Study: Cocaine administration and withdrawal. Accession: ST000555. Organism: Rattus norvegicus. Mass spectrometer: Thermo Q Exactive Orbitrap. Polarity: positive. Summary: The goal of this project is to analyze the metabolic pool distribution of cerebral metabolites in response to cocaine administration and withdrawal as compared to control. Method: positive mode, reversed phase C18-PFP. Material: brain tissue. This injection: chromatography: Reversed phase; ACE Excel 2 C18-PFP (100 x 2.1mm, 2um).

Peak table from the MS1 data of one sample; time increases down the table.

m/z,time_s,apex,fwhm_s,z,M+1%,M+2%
343.3,299,6.0e4,2,-,-,-
338.2,299,4.5e4,2,-,-,-
241.2,299,4.4e4,5,-,-,-
466.2,299,3.0e4,3,-,-,-
304.1,300,4.8e4,8,-,-,-
309.2,300,3.8e4,5,-,-,-
264.0,300,9.8e4,2,-,-,-
269.3,300,5.8e4,3,-,-,-
214.2,300,3.2e4,5,-,-,-
232.1,301,1.3e5,2,-,-,-
215.2,301,8.2e4,2,-,-,-
221.2,301,5.8e4,8,-,-,-
326.5,301,1.2e5,2,-,-,-
254.2,301,8.4e4,2,-,-,-
258.1,301,7.2e4,2,-,-,-
288.1,301,6.4e4,3,-,-,-
237.2,301,5.1e4,7,-,-,-
287.1,301,3.7e4,16,-,-,-
332.1,302,6.7e4,3,-,-,-
299.2,302,6.2e4,5,-,-,-
286.1,302,5.5e4,2,-,-,-
337.2,302,4.4e4,2,-,-,-
484.3,302,3.5e4,4,-,-,-
196.8,302,1.1e5,21,-,-,-
294.1,302,8.7e4,3,-,-,-
208.3,302,3.2e4,5,-,-,-
315.2,302,3.2e4,9,-,-,-
271.2,303,7.9e4,3,-,-,-
447.1,303,7.3e4,2,-,-,-
248.1,303,7.2e4,2,-,-,-
233.2,303,5.3e4,10,-,-,-
598.9,303,3.7e4,3,1,38,-
239.2,303,8.4e4,2,-,-,-
335.2,303,8.1e4,3,-,-,-
558.3,303,4.2e4,3,-,-,-
302.2,303,3.8e4,14,-,-,-
216.3,304,8.4e4,4,-,-,-
389.2,304,5.9e4,3,1,38,-
373.2,304,4.6e4,3,-,-,-
391.1,304,4.1e4,3,-,-,-
334.0,304,1.4e5,2,-,-,-
339.2,304,7.0e4,3,-,-,-
310.5,304,3.4e4,4,-,-,-
284.1,304,1.4e5,2,-,-,-
503.0,304,3.3e4,3,-,-,-
525.1,304,3.2e4,7,-,-,-
519.8,305,9.2e4,3,1,37,-
368.3,305,4.7e4,4,-,-,-
394.3,305,4.2e4,6,-,-,-
369.3,305,3.9e4,4,-,-,-
267.2,305,1.2e5,2,-,-,-
454.1,305,8.3e4,2,1,36,-
459.4,305,3.8e4,3,-,-,-
325.2,306,9.9e4,2,-,-,-
539.4,306,9.4e4,2,-,-,-
261.1,306,7.2e4,5,-,-,-
400.3,306,6.6e4,3,-,-,-
268.3,306,6.5e4,6,-,-,-
523.3,306,5.2e4,2,-,-,-
545.4,306,3.9e4,3,1,57,-
326.2,306,3.8e4,4,-,-,-
519.1,306,3.8e4,8,-,-,-
459.2,306,3.2e4,4,-,-,-
570.2,306,1.3e5,2,1,31,-
426.5,306,6.2e4,2,-,-,-
341.3,306,4.2e4,3,-,-,-
522.8,306,3.7e4,10,-,-,-
228.4,307,1.4e5,2,-,-,-
277.2,307,1.1e5,2,-,-,-
276.2,307,5.6e4,7,-,-,-
388.4,307,5.4e4,4,1,41,-
292.2,307,4.6e4,3,-,-,-
510.6,307,3.5e4,4,-,-,-
244.1,307,1.4e5,3,-,-,-
251.2,307,9.5e4,3,-,-,-
881.4,307,4.9e4,6,-,-,-
351.3,307,4.9e4,2,-,-,-
275.2,307,3.7e4,8,-,-,-
535.9,307,3.5e4,14,-,-,-
556.3,307,3.3e4,3,-,-,-
438.3,307,3.3e4,3,-,-,-
616.3,307,3.3e4,2,-,-,-
357.2,307,3.1e4,14,-,-,-
586.4,307,3.1e4,4,-,-,-
225.2,308,7.5e4,2,-,-,-
265.2,308,7.0e4,2,-,-,-
259.3,308,6.1e4,2,-,-,-
423.1,308,5.4e4,8,-,-,-
104.3,308,4.5e4,11,-,-,-
318.2,308,3.1e4,4,-,-,-
236.1,308,8.0e4,2,-,-,-
344.1,308,7.1e4,2,-,-,-
353.5,308,5.7e4,2,-,-,-
327.2,308,5.5e4,4,-,-,-
621.6,308,3.6e4,5,-,-,-
383.2,309,8.3e4,2,-,-,-
669.2,309,7.7e4,2,1,39,-
646.3,309,7.3e4,3,-,-,-
345.2,309,5.7e4,3,-,-,-
322.4,309,5.5e4,2,-,-,-
